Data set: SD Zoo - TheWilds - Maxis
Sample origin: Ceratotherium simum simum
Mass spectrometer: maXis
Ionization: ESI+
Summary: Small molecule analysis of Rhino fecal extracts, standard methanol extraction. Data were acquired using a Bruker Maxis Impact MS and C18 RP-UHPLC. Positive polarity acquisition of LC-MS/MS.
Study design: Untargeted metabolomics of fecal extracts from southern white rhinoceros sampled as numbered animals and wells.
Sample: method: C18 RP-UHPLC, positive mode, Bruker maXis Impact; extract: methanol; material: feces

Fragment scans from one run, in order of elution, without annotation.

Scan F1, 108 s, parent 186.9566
Mz 84.959 Int 9.7
Mz 89.040 Int 13.4
Mz 116.049 Int 56.4
Mz 118.966 Int 5.4
Mz 144.045 Int 36.6
Mz 162.056 Int 100.0

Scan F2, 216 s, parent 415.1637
Mz 153.023 Int 4.0
Mz 171.034 Int 3.1
Mz 189.044 Int 5.2
Mz 209.048 Int 16.0
Mz 227.060 Int 52.6
Mz 228.065 Int 8.4
Mz 245.070 Int 100.0
Mz 246.074 Int 11.4
Mz 263.081 Int 67.7
Mz 264.083 Int 12.7
Mz 281.091 Int 7.8
Mz 287.166 Int 2.8
Mz 413.248 Int 2.9
Mz 415.160 Int 7.0

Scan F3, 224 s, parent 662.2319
Mz 249.091 Int 3.5
Mz 253.087 Int 2.6
Mz 267.102 Int 20.8
Mz 268.105 Int 3.5
Mz 285.112 Int 3.1
Mz 295.097 Int 100.0
Mz 296.100 Int 18.7
Mz 297.104 Int 2.5
Mz 313.107 Int 11.3
Mz 314.110 Int 2.2

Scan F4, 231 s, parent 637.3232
Mz 271.144 Int 3.9
Mz 287.140 Int 4.5
Mz 305.142 Int 2.8
Mz 343.166 Int 36.6
Mz 344.173 Int 100.0
Mz 345.176 Int 23.6
Mz 346.175 Int 2.7
Mz 468.249 Int 3.2
Mz 469.257 Int 17.7
Mz 470.263 Int 5.6
Mz 471.263 Int 2.3
Mz 512.239 Int 14.0
Mz 513.248 Int 4.6
Mz 637.322 Int 43.5

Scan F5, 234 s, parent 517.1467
Mz 109.068 Int 6.0
Mz 137.057 Int 8.4
Mz 147.047 Int 5.0
Mz 163.037 Int 5.3
Mz 181.086 Int 6.7
Mz 197.073 Int 5.5
Mz 285.119 Int 5.5
Mz 333.063 Int 8.2
Mz 360.073 Int 5.8
Mz 474.155 Int 5.4
Mz 497.223 Int 5.3
Mz 501.112 Int 6.9
Mz 514.285 Int 7.8
Mz 517.146 Int 100.0

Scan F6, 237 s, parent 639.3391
Mz 245.128 Int 16.1
Mz 246.129 Int 14.3
Mz 287.140 Int 95.8
Mz 288.143 Int 91.6
Mz 304.136 Int 17.0
Mz 305.149 Int 84.5
Mz 306.153 Int 93.5
Mz 333.060 Int 33.6
Mz 345.182 Int 50.0
Mz 470.266 Int 81.4
Mz 471.267 Int 15.2
Mz 514.251 Int 47.5
Mz 515.257 Int 19.7
Mz 639.339 Int 100.0

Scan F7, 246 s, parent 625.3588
Mz 344.173 Int 4.0
Mz 393.969 Int 2.8
Mz 455.987 Int 2.4
Mz 468.249 Int 9.1
Mz 469.251 Int 2.8
Mz 475.994 Int 2.9
Mz 477.990 Int 5.4
Mz 540.007 Int 11.9
Mz 541.009 Int 2.6
Mz 558.018 Int 3.7
Mz 593.335 Int 6.4
Mz 622.029 Int 100.0
Mz 623.031 Int 22.9

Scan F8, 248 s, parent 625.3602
Mz 344.173 Int 3.6
Mz 393.971 Int 2.6
Mz 455.989 Int 2.3
Mz 468.249 Int 10.4
Mz 469.253 Int 3.6
Mz 475.992 Int 2.5
Mz 477.989 Int 5.1
Mz 540.004 Int 11.9
Mz 541.009 Int 2.9
Mz 558.016 Int 4.4
Mz 593.333 Int 7.4
Mz 594.336 Int 3.1
Mz 622.029 Int 100.0
Mz 623.032 Int 21.7

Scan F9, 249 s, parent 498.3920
Mz 114.090 Int 9.2
Mz 123.043 Int 12.0
Mz 137.060 Int 12.6
Mz 149.062 Int 9.8
Mz 153.017 Int 10.4
Mz 166.088 Int 6.1
Mz 174.060 Int 7.8
Mz 199.180 Int 18.2
Mz 237.113 Int 7.7
Mz 326.124 Int 6.6
Mz 401.136 Int 7.6
Mz 439.351 Int 9.7
Mz 453.207 Int 6.5
Mz 498.389 Int 100.0

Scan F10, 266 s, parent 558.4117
Mz 114.091 Int 12.5
Mz 142.121 Int 5.6
Mz 183.150 Int 5.4
Mz 199.181 Int 17.3
Mz 216.208 Int 8.8
Mz 242.186 Int 10.3
Mz 258.218 Int 11.6
Mz 480.379 Int 73.8
Mz 481.381 Int 17.2
Mz 498.391 Int 42.2
Mz 499.396 Int 8.7
Mz 522.424 Int 4.5
Mz 540.436 Int 9.3
Mz 558.413 Int 100.0

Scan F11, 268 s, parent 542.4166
Mz 114.091 Int 8.4
Mz 137.059 Int 3.1
Mz 199.181 Int 11.3
Mz 216.208 Int 24.7
Mz 258.215 Int 3.0
Mz 286.214 Int 11.5
Mz 331.081 Int 16.2
Mz 332.084 Int 3.7
Mz 366.264 Int 4.1
Mz 465.368 Int 6.0
Mz 506.389 Int 4.6
Mz 524.407 Int 50.6
Mz 525.410 Int 18.2
Mz 542.415 Int 100.0

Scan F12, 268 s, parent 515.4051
Mz 126.128 Int 11.6
Mz 137.059 Int 8.7
Mz 185.165 Int 8.6
Mz 257.186 Int 19.7
Mz 259.202 Int 31.9
Mz 260.203 Int 7.2
Mz 293.213 Int 19.4
Mz 294.214 Int 7.3
Mz 324.254 Int 9.3
Mz 477.371 Int 21.0
Mz 496.412 Int 9.6
Mz 512.410 Int 15.7
Mz 513.392 Int 89.6
Mz 515.405 Int 100.0

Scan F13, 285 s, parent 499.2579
Mz 123.043 Int 7.6
Mz 173.131 Int 6.2
Mz 187.148 Int 5.5
Mz 251.095 Int 7.0
Mz 255.118 Int 5.7
Mz 267.120 Int 6.2
Mz 269.106 Int 44.5
Mz 287.117 Int 48.8
Mz 288.126 Int 9.7
Mz 305.126 Int 100.0
Mz 306.131 Int 8.9
Mz 307.120 Int 5.9
Mz 323.137 Int 9.7
Mz 499.257 Int 7.0

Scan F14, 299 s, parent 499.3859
Mz 135.086 Int 9.1
Mz 139.008 Int 7.3
Mz 181.084 Int 11.4
Mz 197.081 Int 8.1
Mz 264.232 Int 21.0
Mz 283.118 Int 7.7
Mz 306.250 Int 17.5
Mz 310.237 Int 61.0
Mz 311.237 Int 15.6
Mz 334.248 Int 14.9
Mz 397.317 Int 26.3
Mz 398.323 Int 9.2
Mz 497.316 Int 12.7
Mz 499.386 Int 100.0

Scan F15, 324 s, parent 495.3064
Mz 117.072 Int 5.3
Mz 123.042 Int 5.9
Mz 123.078 Int 5.4
Mz 149.094 Int 12.1
Mz 165.053 Int 6.4
Mz 179.104 Int 5.6
Mz 185.134 Int 6.8
Mz 209.081 Int 7.0
Mz 235.131 Int 8.5
Mz 251.084 Int 5.3
Mz 291.164 Int 6.8
Mz 351.152 Int 5.5
Mz 479.314 Int 6.4
Mz 495.307 Int 100.0

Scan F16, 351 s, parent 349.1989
Mz 95.087 Int 5.9
Mz 107.086 Int 5.3
Mz 349.200 Int 100.0

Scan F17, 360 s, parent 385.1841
Mz 109.100 Int 7.4
Mz 119.086 Int 9.7
Mz 121.064 Int 12.5
Mz 123.042 Int 11.4
Mz 133.100 Int 7.0
Mz 137.055 Int 12.9
Mz 147.115 Int 8.1
Mz 149.130 Int 7.3
Mz 181.080 Int 7.8
Mz 195.029 Int 7.1
Mz 197.118 Int 6.5
Mz 383.183 Int 100.0
Mz 383.328 Int 9.7
Mz 385.181 Int 11.6

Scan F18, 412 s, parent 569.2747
Mz 123.039 Int 8.3
Mz 179.071 Int 8.5
Mz 181.084 Int 8.2
Mz 197.078 Int 8.8
Mz 209.077 Int 5.6
Mz 225.078 Int 5.5
Mz 237.107 Int 11.5
Mz 251.125 Int 6.4
Mz 297.171 Int 5.7
Mz 381.174 Int 5.5
Mz 455.301 Int 5.2
Mz 495.258 Int 6.7
Mz 567.249 Int 21.1
Mz 569.279 Int 100.0

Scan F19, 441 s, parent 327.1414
Mz 77.007 Int 13.7
Mz 95.016 Int 12.0
Mz 95.087 Int 16.3
Mz 121.063 Int 21.5
Mz 171.035 Int 12.2
Mz 184.210 Int 11.7
Mz 186.222 Int 100.0
Mz 187.227 Int 12.7
Mz 197.077 Int 12.6
Mz 267.120 Int 12.4

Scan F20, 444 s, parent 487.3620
Mz 91.055 Int 4.2
Mz 123.040 Int 8.0
Mz 133.102 Int 14.0
Mz 137.060 Int 4.1
Mz 149.097 Int 4.1
Mz 175.028 Int 4.7
Mz 177.090 Int 4.0
Mz 178.092 Int 4.8
Mz 181.084 Int 4.6
Mz 209.078 Int 14.7
Mz 487.361 Int 100.0

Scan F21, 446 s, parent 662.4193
Mz 137.056 Int 13.5
Mz 139.074 Int 9.9
Mz 209.082 Int 10.8
Mz 221.115 Int 16.8
Mz 222.106 Int 8.8
Mz 267.118 Int 8.9
Mz 293.139 Int 11.1
Mz 329.158 Int 9.7
Mz 363.190 Int 10.3
Mz 462.254 Int 12.3
Mz 476.270 Int 26.3
Mz 589.358 Int 63.2
Mz 590.365 Int 25.6
Mz 662.418 Int 100.0

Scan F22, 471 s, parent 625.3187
Mz 331.956 Int 2.3
Mz 393.969 Int 3.4
Mz 455.987 Int 3.2
Mz 475.994 Int 2.7
Mz 477.991 Int 5.4
Mz 540.008 Int 13.2
Mz 541.011 Int 2.3
Mz 558.018 Int 3.6
Mz 622.029 Int 100.0
Mz 623.031 Int 29.3

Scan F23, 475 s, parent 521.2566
Mz 123.041 Int 4.8
Mz 137.058 Int 2.6
Mz 138.060 Int 2.7
Mz 181.088 Int 3.5
Mz 195.100 Int 3.0
Mz 251.125 Int 4.1
Mz 448.224 Int 3.1
Mz 449.262 Int 4.1
Mz 462.241 Int 3.9
Mz 493.242 Int 2.8
Mz 519.253 Int 4.7
Mz 519.303 Int 3.3
Mz 521.255 Int 100.0

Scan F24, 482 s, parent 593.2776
Mz 123.041 Int 2.8
Mz 137.058 Int 2.5
Mz 181.083 Int 3.7
Mz 197.080 Int 3.1
Mz 447.221 Int 2.7
Mz 460.232 Int 3.9
Mz 461.231 Int 3.2
Mz 505.225 Int 2.1
Mz 505.272 Int 1.9
Mz 533.205 Int 2.6
Mz 533.252 Int 13.9
Mz 534.262 Int 7.0
Mz 535.271 Int 6.2
Mz 593.278 Int 100.0

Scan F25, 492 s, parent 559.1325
Mz 123.045 Int 8.9
Mz 179.068 Int 8.6
Mz 181.084 Int 16.3
Mz 195.099 Int 7.1
Mz 197.076 Int 14.1
Mz 223.097 Int 5.8
Mz 237.107 Int 7.7
Mz 255.121 Int 5.5
Mz 269.136 Int 7.1
Mz 271.116 Int 8.9
Mz 295.152 Int 11.0
Mz 311.147 Int 6.1
Mz 329.160 Int 5.8
Mz 559.130 Int 100.0

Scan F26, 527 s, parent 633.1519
Mz 123.042 Int 7.7
Mz 137.056 Int 4.0
Mz 181.084 Int 8.8
Mz 195.099 Int 8.3
Mz 209.075 Int 4.1
Mz 237.106 Int 9.1
Mz 251.128 Int 4.5
Mz 253.146 Int 5.1
Mz 255.123 Int 5.6
Mz 279.121 Int 3.3
Mz 323.147 Int 3.9
Mz 327.142 Int 3.7
Mz 329.156 Int 8.3
Mz 633.151 Int 100.0

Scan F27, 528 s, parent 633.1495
Mz 123.040 Int 16.2
Mz 177.090 Int 5.1
Mz 181.082 Int 8.5
Mz 193.082 Int 5.8
Mz 195.100 Int 11.5
Mz 209.076 Int 6.4
Mz 211.094 Int 6.4
Mz 251.125 Int 5.3
Mz 255.123 Int 12.4
Mz 295.122 Int 5.1
Mz 327.181 Int 7.5
Mz 329.160 Int 13.1
Mz 631.325 Int 6.5
Mz 633.151 Int 100.0

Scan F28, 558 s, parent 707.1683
Mz 123.042 Int 6.9
Mz 179.069 Int 3.1
Mz 181.085 Int 4.7
Mz 197.081 Int 3.3
Mz 209.078 Int 6.1
Mz 211.093 Int 3.2
Mz 255.118 Int 3.0
Mz 295.149 Int 5.0
Mz 299.061 Int 4.7
Mz 327.141 Int 2.8
Mz 329.153 Int 2.9
Mz 343.169 Int 3.7
Mz 357.071 Int 3.7
Mz 707.172 Int 100.0

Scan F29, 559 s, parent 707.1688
Mz 123.042 Int 9.7
Mz 137.057 Int 14.3
Mz 181.083 Int 17.5
Mz 195.100 Int 8.3
Mz 197.077 Int 12.7
Mz 211.093 Int 9.3
Mz 237.114 Int 10.4
Mz 255.120 Int 11.9
Mz 283.115 Int 8.9
Mz 295.151 Int 8.3
Mz 329.158 Int 13.3
Mz 409.221 Int 9.1
Mz 705.382 Int 12.4
Mz 707.171 Int 100.0

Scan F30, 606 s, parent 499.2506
Mz 123.041 Int 88.1
Mz 137.056 Int 43.8
Mz 179.068 Int 28.7
Mz 181.083 Int 55.4
Mz 193.084 Int 37.3
Mz 195.099 Int 51.5
Mz 197.078 Int 31.4
Mz 209.078 Int 30.7
Mz 235.132 Int 25.1
Mz 237.109 Int 100.0
Mz 255.121 Int 33.9
Mz 295.150 Int 44.0
Mz 309.166 Int 36.5
Mz 369.186 Int 31.9

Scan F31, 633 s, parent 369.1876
Mz 121.062 Int 28.3
Mz 123.041 Int 66.7
Mz 179.068 Int 58.0
Mz 179.104 Int 22.1
Mz 181.083 Int 63.6
Mz 183.062 Int 72.9
Mz 195.100 Int 24.2
Mz 209.078 Int 37.7
Mz 223.092 Int 30.9
Mz 237.110 Int 100.0
Mz 255.118 Int 31.5
Mz 309.168 Int 25.1
Mz 367.211 Int 22.6
Mz 369.185 Int 53.4

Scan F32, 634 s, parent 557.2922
Mz 123.041 Int 100.0
Mz 137.057 Int 32.4
Mz 158.966 Int 31.0
Mz 181.085 Int 62.3
Mz 193.086 Int 29.7
Mz 195.099 Int 65.7
Mz 197.079 Int 59.1
Mz 223.095 Int 37.8
Mz 237.110 Int 71.8
Mz 251.125 Int 34.5
Mz 253.143 Int 29.4
Mz 255.118 Int 45.7
Mz 295.151 Int 55.3
Mz 555.283 Int 39.7

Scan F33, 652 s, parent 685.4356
Mz 123.041 Int 6.7
Mz 137.056 Int 2.3
Mz 181.083 Int 4.3
Mz 195.098 Int 2.9
Mz 209.079 Int 2.4
Mz 223.095 Int 2.6
Mz 226.951 Int 3.5
Mz 251.125 Int 3.1
Mz 255.120 Int 2.9
Mz 311.148 Int 3.5
Mz 329.157 Int 3.7
Mz 341.158 Int 2.6
Mz 369.189 Int 3.8
Mz 685.436 Int 100.0

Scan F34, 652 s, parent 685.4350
Mz 123.043 Int 3.5
Mz 137.056 Int 3.1
Mz 181.082 Int 3.7
Mz 195.100 Int 2.0
Mz 197.079 Int 2.3
Mz 226.949 Int 2.0
Mz 237.109 Int 3.2
Mz 255.120 Int 2.5
Mz 295.150 Int 2.1
Mz 325.161 Int 2.0
Mz 329.157 Int 3.6
Mz 369.187 Int 3.0
Mz 385.181 Int 2.1
Mz 685.435 Int 100.0

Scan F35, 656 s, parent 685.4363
Mz 123.041 Int 1.5
Mz 137.058 Int 1.1
Mz 181.084 Int 1.5
Mz 195.100 Int 1.2
Mz 197.077 Int 1.4
Mz 209.078 Int 1.4
Mz 226.951 Int 1.2
Mz 237.111 Int 1.4
Mz 295.150 Int 1.2
Mz 311.148 Int 1.1
Mz 325.164 Int 1.3
Mz 329.160 Int 1.8
Mz 381.190 Int 1.1
Mz 685.436 Int 100.0

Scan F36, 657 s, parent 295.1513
Mz 90.977 Int 23.0
Mz 123.042 Int 18.8
Mz 137.057 Int 11.0
Mz 158.963 Int 17.7
Mz 179.068 Int 86.9
Mz 179.102 Int 10.1
Mz 180.070 Int 8.7
Mz 195.097 Int 24.8
Mz 235.095 Int 26.8
Mz 235.129 Int 19.7
Mz 237.110 Int 100.0
Mz 238.112 Int 13.5
Mz 293.138 Int 23.3
Mz 295.151 Int 20.5

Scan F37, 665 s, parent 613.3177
Mz 123.043 Int 100.0
Mz 137.058 Int 50.2
Mz 179.068 Int 45.3
Mz 181.082 Int 57.1
Mz 195.100 Int 43.8
Mz 209.078 Int 56.0
Mz 223.093 Int 42.8
Mz 237.109 Int 88.8
Mz 253.105 Int 44.5
Mz 295.152 Int 71.1
Mz 311.145 Int 70.9
Mz 313.165 Int 47.5
Mz 329.155 Int 67.9
Mz 613.316 Int 44.3

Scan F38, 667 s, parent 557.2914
Mz 123.041 Int 99.8
Mz 137.057 Int 41.1
Mz 179.069 Int 39.5
Mz 181.084 Int 89.3
Mz 193.084 Int 36.7
Mz 195.099 Int 47.8
Mz 197.079 Int 62.3
Mz 209.079 Int 53.7
Mz 223.096 Int 42.7
Mz 235.130 Int 59.5
Mz 237.109 Int 100.0
Mz 255.119 Int 39.3
Mz 295.150 Int 42.0
Mz 311.147 Int 42.1

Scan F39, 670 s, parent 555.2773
Mz 123.042 Int 99.3
Mz 137.057 Int 40.3
Mz 179.068 Int 56.1
Mz 181.084 Int 89.3
Mz 193.082 Int 54.5
Mz 195.099 Int 78.1
Mz 209.080 Int 42.6
Mz 223.094 Int 37.4
Mz 226.951 Int 41.1
Mz 235.127 Int 44.9
Mz 237.110 Int 100.0
Mz 251.129 Int 46.9
Mz 295.153 Int 51.9
Mz 309.167 Int 48.6

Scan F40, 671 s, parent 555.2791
Mz 123.042 Int 100.0
Mz 137.056 Int 36.3
Mz 179.068 Int 32.6
Mz 181.082 Int 96.3
Mz 195.099 Int 58.2
Mz 223.094 Int 37.6
Mz 226.951 Int 45.4
Mz 237.110 Int 83.3
Mz 251.125 Int 46.8
Mz 295.151 Int 67.9
Mz 311.145 Int 38.3
Mz 351.177 Int 36.2
Mz 553.270 Int 33.5
Mz 555.271 Int 45.2

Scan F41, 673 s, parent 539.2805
Mz 123.042 Int 12.6
Mz 179.068 Int 5.3
Mz 181.083 Int 10.2
Mz 195.099 Int 8.9
Mz 223.094 Int 4.7
Mz 237.111 Int 9.6
Mz 281.297 Int 16.0
Mz 282.279 Int 100.0
Mz 283.282 Int 19.5
Mz 293.134 Int 5.2
Mz 295.151 Int 10.1
Mz 299.305 Int 24.8
Mz 300.309 Int 7.3
Mz 539.285 Int 4.7

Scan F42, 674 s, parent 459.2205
Mz 121.062 Int 26.8
Mz 123.041 Int 100.0
Mz 137.057 Int 66.8
Mz 138.064 Int 30.4
Mz 165.053 Int 31.3
Mz 181.083 Int 72.4
Mz 183.063 Int 52.4
Mz 195.100 Int 33.1
Mz 197.077 Int 32.9
Mz 209.075 Int 25.3
Mz 237.110 Int 47.4
Mz 255.120 Int 77.9
Mz 269.137 Int 51.8
Mz 329.155 Int 32.4

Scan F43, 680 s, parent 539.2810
Mz 123.040 Int 42.3
Mz 137.057 Int 18.9
Mz 179.069 Int 18.2
Mz 181.084 Int 32.6
Mz 195.098 Int 20.2
Mz 223.095 Int 24.6
Mz 237.110 Int 38.3
Mz 251.125 Int 22.9
Mz 282.278 Int 100.0
Mz 283.112 Int 17.9
Mz 283.284 Int 21.6
Mz 295.152 Int 46.1
Mz 299.304 Int 22.4
Mz 539.279 Int 19.5

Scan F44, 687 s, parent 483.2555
Mz 123.042 Int 100.0
Mz 177.090 Int 28.8
Mz 179.068 Int 40.7
Mz 181.084 Int 68.9
Mz 193.085 Int 46.8
Mz 195.099 Int 43.2
Mz 209.078 Int 39.4
Mz 221.114 Int 25.9
Mz 223.094 Int 41.6
Mz 237.110 Int 80.1
Mz 295.152 Int 55.2
Mz 351.175 Int 29.1
Mz 481.239 Int 29.8
Mz 483.256 Int 40.4

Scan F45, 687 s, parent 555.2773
Mz 123.042 Int 100.0
Mz 137.057 Int 64.0
Mz 179.068 Int 47.8
Mz 181.083 Int 73.9
Mz 193.081 Int 39.3
Mz 195.098 Int 62.2
Mz 197.079 Int 49.8
Mz 237.110 Int 83.2
Mz 251.123 Int 61.1
Mz 253.142 Int 38.4
Mz 293.136 Int 41.7
Mz 295.152 Int 69.9
Mz 311.148 Int 52.2
Mz 553.295 Int 38.3

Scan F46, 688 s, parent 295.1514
Mz 90.977 Int 45.0
Mz 123.041 Int 21.8
Mz 158.963 Int 9.6
Mz 179.067 Int 93.7
Mz 180.075 Int 9.8
Mz 181.082 Int 9.8
Mz 195.098 Int 23.1
Mz 221.115 Int 7.8
Mz 235.094 Int 17.0
Mz 237.108 Int 100.0
Mz 238.112 Int 13.6
Mz 293.137 Int 17.4
Mz 293.172 Int 9.7
Mz 295.153 Int 26.9

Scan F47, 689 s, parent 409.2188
Mz 123.043 Int 68.6
Mz 163.074 Int 31.4
Mz 179.068 Int 57.6
Mz 179.103 Int 25.2
Mz 181.084 Int 26.0
Mz 193.084 Int 28.5
Mz 195.098 Int 28.4
Mz 223.094 Int 50.5
Mz 237.110 Int 100.0
Mz 293.134 Int 25.5
Mz 351.178 Int 35.6
Mz 407.197 Int 43.2
Mz 407.241 Int 27.3
Mz 409.216 Int 49.4

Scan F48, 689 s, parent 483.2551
Mz 123.042 Int 84.7
Mz 137.058 Int 46.3
Mz 177.088 Int 40.6
Mz 179.067 Int 52.4
Mz 181.084 Int 100.0
Mz 195.099 Int 51.1
Mz 209.078 Int 47.3
Mz 223.093 Int 49.8
Mz 237.110 Int 99.8
Mz 251.128 Int 37.9
Mz 295.151 Int 68.0
Mz 481.244 Int 41.6
Mz 481.274 Int 42.4
Mz 483.258 Int 38.5

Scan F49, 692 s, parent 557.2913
Mz 123.041 Int 100.0
Mz 137.057 Int 53.0
Mz 158.964 Int 57.1
Mz 179.067 Int 53.8
Mz 181.083 Int 98.4
Mz 193.083 Int 42.4
Mz 195.100 Int 83.6
Mz 197.078 Int 63.3
Mz 209.080 Int 51.5
Mz 223.094 Int 51.0
Mz 237.110 Int 91.8
Mz 255.118 Int 47.4
Mz 295.154 Int 46.1
Mz 557.297 Int 56.9

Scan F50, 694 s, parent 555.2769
Mz 123.041 Int 100.0
Mz 137.057 Int 33.2
Mz 165.052 Int 35.4
Mz 181.083 Int 84.9
Mz 195.099 Int 59.1
Mz 197.075 Int 32.8
Mz 209.076 Int 32.9
Mz 223.094 Int 42.9
Mz 237.111 Int 74.3
Mz 251.126 Int 41.6
Mz 253.104 Int 32.0
Mz 267.120 Int 30.3
Mz 295.152 Int 49.7
Mz 311.147 Int 38.2

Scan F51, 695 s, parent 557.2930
Mz 123.042 Int 91.5
Mz 137.056 Int 59.2
Mz 179.067 Int 48.4
Mz 179.105 Int 42.1
Mz 181.084 Int 88.2
Mz 193.081 Int 41.7
Mz 195.098 Int 52.7
Mz 197.077 Int 47.2
Mz 223.093 Int 42.7
Mz 237.109 Int 100.0
Mz 255.119 Int 59.2
Mz 295.150 Int 59.9
Mz 555.277 Int 36.4
Mz 557.293 Int 56.0

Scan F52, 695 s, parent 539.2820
Mz 123.041 Int 100.0
Mz 181.084 Int 67.3
Mz 195.100 Int 59.7
Mz 197.077 Int 30.6
Mz 209.078 Int 40.9
Mz 223.094 Int 30.4
Mz 237.110 Int 70.8
Mz 277.141 Int 31.4
Mz 282.281 Int 49.6
Mz 293.137 Int 32.7
Mz 295.149 Int 44.7
Mz 353.193 Int 30.9
Mz 537.272 Int 33.2
Mz 539.281 Int 42.1

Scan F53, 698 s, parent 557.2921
Mz 123.041 Int 100.0
Mz 181.083 Int 72.1
Mz 195.099 Int 46.3
Mz 197.080 Int 46.4
Mz 223.095 Int 43.1
Mz 226.951 Int 30.4
Mz 237.110 Int 59.8
Mz 251.124 Int 34.8
Mz 253.137 Int 30.3
Mz 255.119 Int 29.2
Mz 295.150 Int 47.8
Mz 311.147 Int 36.8
Mz 313.163 Int 36.1
Mz 557.291 Int 32.5

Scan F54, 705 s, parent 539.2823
Mz 123.042 Int 70.4
Mz 137.056 Int 41.5
Mz 179.067 Int 46.9
Mz 181.083 Int 91.7
Mz 195.098 Int 43.3
Mz 197.078 Int 46.2
Mz 209.077 Int 45.4
Mz 223.094 Int 45.0
Mz 235.130 Int 38.8
Mz 237.109 Int 100.0
Mz 251.126 Int 37.9
Mz 282.278 Int 35.7
Mz 295.150 Int 57.9
Mz 539.280 Int 34.2

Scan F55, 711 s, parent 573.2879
Mz 123.042 Int 100.0
Mz 137.057 Int 42.7
Mz 181.083 Int 59.9
Mz 193.085 Int 28.3
Mz 195.098 Int 32.8
Mz 197.079 Int 68.8
Mz 223.092 Int 27.8
Mz 237.111 Int 51.2
Mz 255.121 Int 44.8
Mz 295.152 Int 58.9
Mz 311.147 Int 37.1
Mz 313.163 Int 28.4
Mz 329.156 Int 47.2
Mz 573.293 Int 28.9

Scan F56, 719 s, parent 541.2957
Mz 123.041 Int 100.0
Mz 137.058 Int 37.6
Mz 179.104 Int 26.7
Mz 181.084 Int 96.3
Mz 195.098 Int 58.2
Mz 209.079 Int 28.5
Mz 223.094 Int 38.9
Mz 237.109 Int 63.5
Mz 251.122 Int 26.9
Mz 255.120 Int 34.9
Mz 295.153 Int 57.5
Mz 311.145 Int 28.3
Mz 353.195 Int 37.1
Mz 541.298 Int 39.5

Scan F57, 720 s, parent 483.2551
Mz 123.041 Int 79.7
Mz 137.059 Int 36.4
Mz 179.067 Int 58.3
Mz 181.083 Int 58.7
Mz 193.083 Int 37.5
Mz 195.099 Int 66.8
Mz 197.079 Int 36.6
Mz 209.078 Int 53.2
Mz 223.092 Int 45.1
Mz 235.130 Int 57.9
Mz 237.109 Int 100.0
Mz 295.152 Int 58.9
Mz 481.237 Int 32.3
Mz 483.254 Int 42.2

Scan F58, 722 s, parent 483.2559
Mz 123.042 Int 100.0
Mz 137.058 Int 34.6
Mz 181.083 Int 41.0
Mz 193.084 Int 30.1
Mz 195.099 Int 47.8
Mz 209.078 Int 38.2
Mz 223.096 Int 33.4
Mz 237.110 Int 89.2
Mz 255.121 Int 25.2
Mz 295.151 Int 53.8
Mz 351.182 Int 23.1
Mz 353.196 Int 34.6
Mz 481.254 Int 40.8
Mz 483.255 Int 41.2
